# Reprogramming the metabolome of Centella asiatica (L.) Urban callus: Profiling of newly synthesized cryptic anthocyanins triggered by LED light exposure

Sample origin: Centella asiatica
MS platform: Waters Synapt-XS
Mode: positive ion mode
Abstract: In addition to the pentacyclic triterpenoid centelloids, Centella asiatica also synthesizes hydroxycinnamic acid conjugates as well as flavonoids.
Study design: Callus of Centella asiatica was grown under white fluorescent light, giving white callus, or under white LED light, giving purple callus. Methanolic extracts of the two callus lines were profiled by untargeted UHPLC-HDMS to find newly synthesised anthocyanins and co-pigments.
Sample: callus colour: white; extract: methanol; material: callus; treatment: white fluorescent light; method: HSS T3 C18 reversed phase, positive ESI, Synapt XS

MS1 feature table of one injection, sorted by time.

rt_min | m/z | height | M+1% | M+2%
9.28 | 343.184 | 2.4e2 | - | -
9.28 | 355.206 | 2.7e2 | - | -
9.29 | 279.195 | 2.5e2 | - | -
9.29 | 651.228 | 3.6e2 | - | -
9.29 | 328.252 | 3.3e2 | - | -
9.29 | 548.672 | 3.2e2 | - | -
9.29 | 837.321 | 4.2e2 | - | -
9.30 | 326.198 | 2.8e2 | - | -
9.30 | 491.163 | 2.8e2 | - | -
9.30 | 247.190 | 3.0e2 | - | -
9.31 | 545.274 | 2.2e2 | - | -
9.31 | 286.182 | 5.4e2 | - | -
9.31 | 465.181 | 5.3e2 | - | -
9.31 | 473.146 | 2.5e2 | - | -
9.32 | 460.222 | 5.6e2 | - | -
9.33 | 736.229 | 3.3e2 | - | -
9.33 | 649.288 | 2.9e2 | - | -
9.33 | 603.193 | 2.8e2 | - | -
9.33 | 736.212 | 3.1e2 | - | -
9.34 | 573.127 | 5.4e2 | 26 | -
9.34 | 475.236 | 2.3e2 | 34 | -
9.34 | 289.182 | 4.5e2 | - | -
9.34 | 187.142 | 4.4e2 | - | -
9.34 | 473.219 | 2.5e2 | 31 | -
9.35 | 702.315 | 2.5e2 | - | -
9.35 | 1067.329 | 2.4e2 | 36 | -
9.35 | 618.196 | 2.1e2 | - | -
9.35 | 573.141 | 4.9e2 | - | -
9.36 | 473.225 | 2.6e2 | - | -
9.36 | 163.054 | 6.5e2 | - | -
9.36 | 500.169 | 5.0e2 | 39 | -
9.36 | 355.138 | 2.2e2 | - | -
9.37 | 355.204 | 5.6e2 | 29 | -
9.37 | 702.301 | 2.9e2 | 36 | -
9.37 | 426.236 | 2.4e2 | - | -
9.37 | 694.294 | 2.3e2 | - | -
9.38 | 804.258 | 3.5e2 | - | -
9.38 | 702.290 | 2.2e2 | 48 | -
9.38 | 355.208 | 4.3e2 | - | -
9.38 | 804.273 | 3.4e2 | - | -
9.38 | 618.186 | 3.0e2 | - | -
9.39 | 533.253 | 4.9e2 | 29 | -
9.39 | 231.070 | 2.7e2 | - | -
9.39 | 536.166 | 2.2e2 | - | -
9.39 | 661.237 | 2.2e2 | - | -
9.39 | 186.073 | 6.7e2 | - | -
9.39 | 444.134 | 5.8e2 | - | -
9.39 | 404.108 | 4.6e2 | - | -
9.39 | 643.224 | 4.5e2 | - | -
9.39 | 533.234 | 4.0e2 | - | -
9.39 | 327.150 | 3.2e2 | - | -
9.39 | 618.176 | 2.9e2 | 42 | -
9.40 | 419.070 | 3.5e2 | - | -
9.40 | 339.151 | 2.9e2 | - | -
9.40 | 773.319 | 2.1e2 | - | -
9.40 | 783.202 | 6.4e2 | - | -
9.40 | 442.174 | 3.8e2 | - | -
9.40 | 351.136 | 3.8e2 | - | -
9.40 | 357.122 | 3.0e2 | - | -
9.40 | 419.077 | 3.0e2 | - | -
9.40 | 739.301 | 2.5e2 | - | -
9.40 | 773.331 | 2.2e2 | 43 | -
9.40 | 204.084 | 5.3e2 | - | -
9.40 | 783.225 | 4.0e2 | - | -
9.40 | 644.232 | 2.1e2 | - | -
9.41 | 178.075 | 4.7e2 | - | -
9.41 | 535.344 | 3.7e2 | - | -
9.41 | 556.323 | 3.9e2 | - | -
9.41 | 357.132 | 2.3e2 | - | -
9.42 | 548.167 | 3.4e2 | 65 | -
9.42 | 693.262 | 2.9e2 | 41 | -
9.42 | 224.149 | 2.7e2 | - | -
9.42 | 651.221 | 2.3e2 | - | -
9.43 | 351.197 | 6.4e2 | 26 | -
9.43 | 348.307 | 4.9e2 | - | -
9.43 | 200.007 | 2.7e2 | - | -
9.43 | 435.132 | 3.3e2 | - | -
9.44 | 585.176 | 5.2e2 | - | -
9.44 | 604.208 | 4.1e2 | 39 | -
9.44 | 548.157 | 3.1e2 | - | -
9.44 | 412.219 | 2.3e2 | - | -
9.44 | 424.134 | 3.1e2 | 40 | -
9.44 | 280.122 | 2.3e2 | - | -
9.45 | 224.145 | 3.2e2 | - | -
9.45 | 358.065 | 2.3e2 | - | -
9.45 | 347.181 | 6.4e2 | - | -
9.45 | 520.382 | 3.7e2 | 29 | -
9.45 | 289.181 | 7.7e2 | - | -
9.46 | 475.235 | 2.9e2 | 37 | -
9.46 | 600.331 | 2.9e2 | - | -
9.46 | 600.324 | 2.8e2 | - | -
9.46 | 504.254 | 2.3e2 | - | -
9.46 | 165.105 | 3.1e2 | - | -
9.47 | 503.260 | 6.8e2 | 27 | 19
9.47 | 443.245 | 2.4e2 | - | -
9.47 | 496.284 | 2.3e2 | - | -
9.47 | 354.322 | 2.4e2 | - | -
9.48 | 224.150 | 2.7e2 | - | -
9.48 | 1012.587 | 2.7e2 | - | -
9.48 | 506.799 | 2.2e2 | 98 | -
9.48 | 389.179 | 2.1e2 | - | -
9.48 | 1055.324 | 2.1e2 | 44 | -
9.48 | 625.213 | 4.0e2 | - | -
9.48 | 539.165 | 3.8e2 | 35 | -
9.48 | 679.239 | 3.1e2 | - | -
9.49 | 319.104 | 2.4e2 | - | -
9.50 | 355.130 | 5.1e2 | - | -
9.50 | 679.220 | 4.0e2 | - | -
9.50 | 520.187 | 2.7e2 | - | -
9.50 | 569.370 | 2.5e2 | 55 | -
9.50 | 1033.358 | 2.3e2 | - | -
9.50 | 337.122 | 4.3e2 | - | -
9.50 | 692.273 | 2.5e2 | - | -
9.51 | 355.138 | 3.4e2 | - | -
9.51 | 398.267 | 2.6e2 | - | -
9.51 | 204.124 | 4.8e2 | - | -
9.51 | 669.321 | 2.1e2 | - | -
9.52 | 497.208 | 5.0e2 | 39 | -
9.52 | 181.066 | 3.2e2 | - | -
9.52 | 669.295 | 4.1e2 | - | -
9.52 | 1119.366 | 2.6e2 | 51 | -
9.52 | 388.237 | 2.2e2 | - | -
9.53 | 922.291 | 5.4e2 | - | -
9.53 | 635.258 | 4.3e2 | 39 | -
9.53 | 1205.350 | 2.8e2 | - | -
9.53 | 1205.392 | 2.7e2 | 64 | 35
9.53 | 620.205 | 2.4e2 | - | -
9.53 | 922.309 | 7.3e2 | 42 | 15
9.53 | 441.145 | 7.3e2 | 20 | -
9.54 | 441.140 | 7.2e2 | - | -
9.54 | 683.281 | 2.6e2 | 40 | -
9.54 | 387.178 | 2.5e2 | - | -
9.54 | 464.331 | 2.3e2 | - | -
9.55 | 280.120 | 2.4e2 | - | -
9.55 | 464.322 | 2.7e2 | - | -
9.55 | 288.089 | 2.5e2 | - | -
9.56 | 736.239 | 4.9e2 | - | -
9.56 | 736.206 | 4.8e2 | - | -
9.56 | 625.176 | 3.8e2 | - | -
9.56 | 249.082 | 5.5e2 | - | -
9.56 | 290.113 | 5.0e2 | - | -
9.56 | 479.147 | 4.0e2 | - | -
9.56 | 387.263 | 2.4e2 | - | -
9.57 | 497.160 | 3.1e2 | - | -
9.57 | 420.254 | 2.1e2 | - | -
9.58 | 287.084 | 6.8e2 | - | -
9.58 | 548.669 | 2.2e2 | - | -
9.58 | 519.201 | 2.1e2 | - | -
9.58 | 686.322 | 2.6e2 | - | -
9.59 | 449.149 | 6.4e2 | - | -
9.60 | 555.169 | 2.4e2 | 56 | -
9.60 | 280.123 | 2.3e2 | - | -
9.60 | 548.155 | 4.0e2 | - | -
9.61 | 890.262 | 3.9e2 | - | -
9.61 | 890.277 | 4.7e2 | - | -
9.61 | 600.318 | 3.0e2 | - | -
9.61 | 605.282 | 2.7e2 | - | -
9.61 | 551.142 | 2.7e2 | - | -
9.61 | 891.294 | 2.2e2 | - | -
9.61 | 250.137 | 3.2e2 | - | -
9.61 | 605.261 | 2.2e2 | - | -
9.62 | 693.267 | 2.6e2 | 32 | -
9.62 | 548.662 | 2.5e2 | - | -
9.62 | 660.273 | 2.2e2 | - | -
9.63 | 659.254 | 6.7e2 | 43 | -
9.63 | 704.191 | 3.2e2 | 39 | -
9.63 | 505.167 | 2.5e2 | - | -
9.64 | 654.302 | 5.2e2 | - | -
9.64 | 481.282 | 2.9e2 | - | -
9.64 | 354.317 | 2.3e2 | - | -
9.64 | 371.241 | 2.2e2 | 40 | -
9.64 | 247.190 | 4.4e2 | - | -
9.64 | 660.262 | 3.1e2 | - | -
9.65 | 280.119 | 2.3e2 | - | -
9.65 | 564.406 | 2.3e2 | - | -
9.65 | 401.193 | 3.4e2 | - | -
9.65 | 200.007 | 3.0e2 | - | -
9.65 | 247.188 | 2.8e2 | - | -
9.65 | 538.167 | 2.7e2 | - | -
9.65 | 665.276 | 2.2e2 | - | -
9.65 | 508.217 | 3.2e2 | - | -
9.66 | 525.222 | 2.8e2 | - | -
9.66 | 273.183 | 3.0e2 | - | -
9.67 | 429.178 | 3.2e2 | 44 | -
9.67 | 451.159 | 2.4e2 | - | -
9.67 | 784.299 | 2.2e2 | 67 | -
9.67 | 181.102 | 4.9e2 | - | -
9.67 | 340.254 | 4.5e2 | - | -
9.67 | 224.148 | 3.0e2 | - | -
9.67 | 784.280 | 2.6e2 | - | -
9.67 | 354.313 | 2.3e2 | - | -
9.68 | 584.699 | 7.2e2 | 66 | -
9.68 | 548.170 | 4.6e2 | - | -
9.68 | 505.161 | 2.6e2 | - | -
9.68 | 354.205 | 2.5e2 | - | -
9.68 | 359.165 | 2.4e2 | - | -
9.69 | 551.144 | 3.1e2 | 55 | -
9.69 | 661.275 | 3.0e2 | - | -
9.69 | 747.242 | 3.2e2 | - | -
9.69 | 421.320 | 2.6e2 | - | -
